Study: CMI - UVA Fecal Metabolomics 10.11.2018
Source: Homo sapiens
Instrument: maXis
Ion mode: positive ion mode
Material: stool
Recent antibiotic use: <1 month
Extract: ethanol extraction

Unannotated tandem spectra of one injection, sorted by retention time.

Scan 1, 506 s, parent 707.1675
707.166 100
91.058 14
607.404 10
232.105 9
248.990 8
341.039 8
223.062 8
382.772 7
295.157 7
75.044 7
348.193 7
365.139 7
149.047 7
268.994 7
102.066 6
227.040 6
704.590 6
143.981 6

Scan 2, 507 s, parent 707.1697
707.173 100
299.067 12
373.106 10
225.044 9
357.067 8
365.137 7
431.077 5
446.133 5
281.059 5
137.109 5
356.072 5
374.099 4
249.000 4
255.082 4
207.880 4
355.062 4
382.195 4
416.741 4

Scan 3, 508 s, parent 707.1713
707.176 100
365.143 20
447.135 15
431.088 12
373.118 9
371.106 8
224.065 7
301.062 7
207.093 6
210.012 6
299.064 6
686.800 6
357.071 6
135.015 5
687.127 5
86.095 5
259.808 5
510.021 5

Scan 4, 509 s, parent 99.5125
97.010 100
88.005 57
89.004 11
83.999 10
79.001 8
98.005 7
97.109 6
95.060 5
83.049 4
84.943 3
91.939 2

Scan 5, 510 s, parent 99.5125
97.010 100
88.004 67
78.999 29
98.007 21
94.001 7
84.943 6
83.997 6

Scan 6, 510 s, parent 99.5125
97.009 100
88.004 53
98.002 33
83.999 25
89.005 8
79.996 7
86.940 7

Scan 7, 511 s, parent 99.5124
97.010 100
88.005 53
98.008 14
89.003 9
87.006 4
97.989 3

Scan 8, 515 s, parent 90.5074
88.005 100
75.945 25
78.999 20

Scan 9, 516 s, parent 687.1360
687.136 100
175.133 10
117.090 6
193.776 6
215.147 5
621.428 4
175.098 3
262.256 3
255.159 3
390.274 3
525.345 3
264.182 3
599.952 3
166.127 3
496.858 3
563.390 3
679.452 3
617.292 3

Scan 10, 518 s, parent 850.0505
808.004 100
850.047 20
809.007 17
683.637 16
246.927 12
317.939 12
267.013 11
190.909 10
254.971 10
243.943 10
265.253 10
152.081 9
212.913 9
227.198 9
85.024 8
221.959 8
675.980 8
226.067 8

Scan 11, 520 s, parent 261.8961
116.970 100
115.963 98
133.976 91
117.961 85
220.875 74
107.075 68
248.124 65
176.007 62
162.995 61
203.067 58
243.892 56
104.963 55
167.866 52
238.880 52
251.914 52
173.013 47
244.912 44
201.042 42

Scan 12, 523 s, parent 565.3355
565.334 100
310.312 25
311.315 12
310.345 10
127.086 8
337.109 7
309.334 7
283.288 7
299.305 6
281.297 6
86.058 6
165.129 6
166.132 5
201.045 5
542.904 5
184.069 5
196.101 5
563.445 5

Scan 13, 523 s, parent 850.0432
808.000 100
675.984 32
164.961 13
809.004 13
182.972 11
299.922 11
339.938 9
167.941 9
228.911 8
850.037 8
225.931 8
543.967 8
319.934 7
236.962 7
693.985 7
229.920 6
245.945 6
175.987 6

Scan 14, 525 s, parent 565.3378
565.335 100
282.278 17
310.309 12
337.110 9
281.311 9
299.309 7
327.338 7
87.043 7
255.038 7
325.320 6
187.071 6
172.036 6
203.092 6
562.499 5
223.075 5
107.085 5
135.081 5
215.095 5

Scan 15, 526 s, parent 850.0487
808.001 100
809.000 17
675.963 7
245.941 7
233.979 6
246.925 6
543.961 6
481.999 6
359.945 6
226.915 5
523.990 5
599.467 5
846.081 5
177.993 5
222.957 5
170.121 5
227.934 5
807.934 4

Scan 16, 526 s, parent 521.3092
521.310 100
299.062 14
223.068 13
389.207 11
519.250 9
309.014 9
299.870 8
226.818 7
337.125 7
365.173 7
210.886 7
247.057 6
248.996 6
109.103 6
190.892 6
123.047 6
377.220 6
415.294 6

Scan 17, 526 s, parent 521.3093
521.310 100
224.064 15
223.050 11
519.409 9
225.051 7
164.999 7
158.127 7
118.959 6
153.004 6
222.017 6
144.988 6
409.163 6
172.031 5
192.896 5
117.962 5
297.017 5
439.017 5
105.978 5

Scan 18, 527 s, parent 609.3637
609.364 100
137.065 5
426.267 5
80.023 4
446.421 4
521.988 4
421.217 3
142.936 3
195.105 3
560.404 3
170.089 3
246.066 3
305.297 3
81.070 3
176.997 3
191.903 3
197.074 3
95.084 3

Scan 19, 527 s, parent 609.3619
609.362 100
355.072 5
190.902 5
97.105 4
400.227 4
436.379 4
119.088 4
227.085 4
230.873 4
99.060 4
261.110 4
153.055 3
606.444 3
132.101 3
240.862 3
309.285 3
252.996 3
264.237 3

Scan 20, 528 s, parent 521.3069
521.311 100
519.316 16
308.166 11
289.068 11
125.063 10
225.040 10
299.072 10
190.910 9
349.169 9
315.134 9
232.070 9
282.281 9
169.092 9
95.012 8
100.084 8
219.172 8
198.969 8
208.929 8

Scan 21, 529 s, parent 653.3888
653.388 100
337.107 77
275.826 9
190.906 8
244.165 8
338.091 8
90.064 8
149.132 8
338.110 8
469.335 8
282.276 7
267.108 7
187.114 7
311.311 7
158.992 7
261.094 7
375.154 7
651.715 7

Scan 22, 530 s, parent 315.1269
149.061 100
105.036 30
255.163 11
97.074 8
203.975 8
151.150 8
153.162 8
195.133 8
139.075 7
235.171 7
148.996 7
221.118 7
179.105 6
269.878 6
77.039 6
273.168 5
149.091 5
277.212 5

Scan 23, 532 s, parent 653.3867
653.390 100
337.107 65
338.105 15
116.986 6
651.671 5
123.083 5
261.083 5
163.083 5
587.409 5
250.157 5
260.106 4
227.090 4
236.130 4
145.105 4
365.139 4
380.243 4
604.899 4
119.087 4

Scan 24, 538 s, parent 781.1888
781.190 100
117.092 28
693.991 27
115.078 20
447.121 19
299.069 17
175.138 16
225.047 16
373.097 16
267.996 14
355.070 13
372.109 12
286.019 12
159.139 12
233.180 11
99.080 11
235.981 10
356.076 10

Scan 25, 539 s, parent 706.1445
706.151 100
117.091 13
365.139 9
313.207 8
197.117 8
194.160 7
81.031 7
175.133 7
87.044 6
505.323 6
221.028 6
244.171 6
622.038 6
145.105 6
679.474 6
273.198 5
526.351 5
108.086 5

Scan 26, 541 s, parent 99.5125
97.009 100
88.005 15
98.008 10
79.997 9
79.000 9
88.061 5
92.947 5
88.119 4

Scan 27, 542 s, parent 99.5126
97.011 100
88.004 63
89.002 22
98.009 9
78.998 8

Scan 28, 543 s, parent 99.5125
97.010 100
88.004 89
79.996 21
98.007 10
79.001 8
80.047 7

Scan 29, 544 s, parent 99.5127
97.009 100
88.003 33
98.006 15
93.999 9
93.000 8
79.998 6
84.946 4
78.996 3

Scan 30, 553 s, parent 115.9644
115.964 100
92.949 26
112.961 11
97.012 11
110.960 9
104.952 8
76.933 7
102.942 6

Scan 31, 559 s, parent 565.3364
565.336 100
310.317 12
282.280 9
299.303 6
295.124 6
563.271 4
365.137 4
85.101 4
165.092 3
276.855 3
563.366 3
277.159 3
281.296 3
311.316 3
562.399 3
111.084 3
221.196 3
210.160 3

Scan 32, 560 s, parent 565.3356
565.337 100
282.283 14
310.313 12
327.341 7
563.383 6
123.042 4
223.101 4
138.144 4
493.235 4
109.105 3
183.968 3
227.103 3
248.023 3
267.271 3
440.675 3
148.982 3
308.311 3
551.299 3

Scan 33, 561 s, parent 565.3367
565.338 100
282.281 15
327.339 11
281.292 8
299.313 8
311.316 7
310.317 7
309.327 6
347.029 5
395.747 4
184.069 4
265.260 4
255.123 4
343.222 4
413.341 4
191.007 4
271.145 4
125.072 4

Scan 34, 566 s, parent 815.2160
355.073 100
299.065 59
239.096 33
356.076 24
357.074 19
225.044 17
285.009 17
359.028 15
167.055 15
281.054 14
300.067 13
149.046 12
344.980 11
764.192 10
429.091 9
240.100 8
283.036 8
267.007 8

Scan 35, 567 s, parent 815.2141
355.073 100
299.065 66
239.096 48
225.043 29
356.072 27
359.028 26
267.002 20
167.057 20
281.053 16
429.088 15
285.011 15
301.069 14
415.042 14
764.532 14
357.068 13
147.070 13
300.060 12
91.056 12

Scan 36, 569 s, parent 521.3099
521.308 100
299.064 21
223.066 17
300.066 6
149.054 6
209.011 5
115.074 5
140.045 5
261.902 4
265.018 4
361.031 4
171.106 4
199.058 4
86.096 4
111.085 4
169.050 4
209.067 4
274.168 4

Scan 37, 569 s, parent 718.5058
447.295 100
467.307 90
117.091 88
99.079 62
496.328 60
186.123 58
409.264 58
525.356 48
81.032 46
554.370 46
496.838 44
157.107 43
679.462 43
115.076 42
87.045 40
621.415 40
438.287 40
467.809 39

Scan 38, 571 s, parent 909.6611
117.091 100
175.132 63
233.176 38
87.044 35
108.087 30
204.158 24
115.074 23
137.106 22
101.095 21
118.095 19
262.197 18
159.138 16
176.137 14
235.171 13
157.123 13
75.042 12
367.267 10
205.160 10

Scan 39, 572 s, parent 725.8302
725.830 100
175.133 11
409.767 10
117.089 9
505.345 9
108.087 8
99.081 7
115.075 7
233.175 7
87.043 7
447.293 7
554.375 6
679.476 6
123.041 5
563.389 5
506.350 5
607.393 5
690.989 4

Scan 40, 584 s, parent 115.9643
115.964 100
92.950 28
97.066 18
98.101 14
76.933 6
98.070 5

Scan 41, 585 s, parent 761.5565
117.092 100
175.133 68
115.075 49
108.085 40
87.044 29
233.178 28
99.080 28
137.107 24
166.129 22
157.124 16
291.213 16
79.065 13
367.272 8
142.952 8
407.301 8
204.164 7
235.139 7
223.073 7

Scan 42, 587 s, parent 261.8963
261.893 100
233.906 85
215.892 50
238.879 45
115.963 43
116.972 38
118.965 31
251.913 31
210.886 24
220.870 23
252.906 23
126.962 21
251.897 21
212.879 20
242.890 19
107.089 19
194.011 19
235.898 19

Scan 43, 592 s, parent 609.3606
609.360 100
236.235 11
331.138 4
284.116 4
149.131 4
183.058 4
199.062 4
275.152 4
606.423 3
214.087 3
191.108 3
310.314 3
201.880 3
563.367 3
81.057 3
250.251 3
590.602 3
192.984 3

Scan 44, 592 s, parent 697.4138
697.413 100
95.089 7
245.212 5
225.040 4
228.100 4
81.024 4
695.675 4
369.355 4
211.026 4
141.052 3
414.047 3
258.104 3
307.058 3
535.209 3
695.230 3
229.007 3
567.603 3
111.081 3

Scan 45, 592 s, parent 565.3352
565.336 100
310.314 17
282.277 9
99.042 5
170.059 4
283.283 4
127.077 4
281.299 4
493.248 4
264.267 4
400.986 4
184.073 3
83.088 3
123.121 3
157.120 3
254.150 3
122.038 3
126.964 3

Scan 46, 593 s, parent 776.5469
496.331 100
438.290 81
467.312 71
612.908 67
117.092 63
737.496 60
693.988 52
81.031 50
273.193 49
525.349 48
99.080 43
525.853 43
438.787 43
447.295 43
186.127 40
108.087 40
554.872 39
496.832 39

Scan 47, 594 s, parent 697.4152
697.414 100
207.035 8
117.092 7
694.979 7
695.457 6
125.137 6
133.101 6
363.227 6
167.052 5
208.100 5
205.128 5
694.429 4
210.091 4
337.108 4
207.097 4
311.187 4
344.977 4
448.776 4

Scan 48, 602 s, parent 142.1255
142.126 100
118.970 15
83.086 14
100.116 9
101.073 8
117.982 7
131.962 7
121.971 6
99.092 6
121.959 6
82.944 5
125.076 5
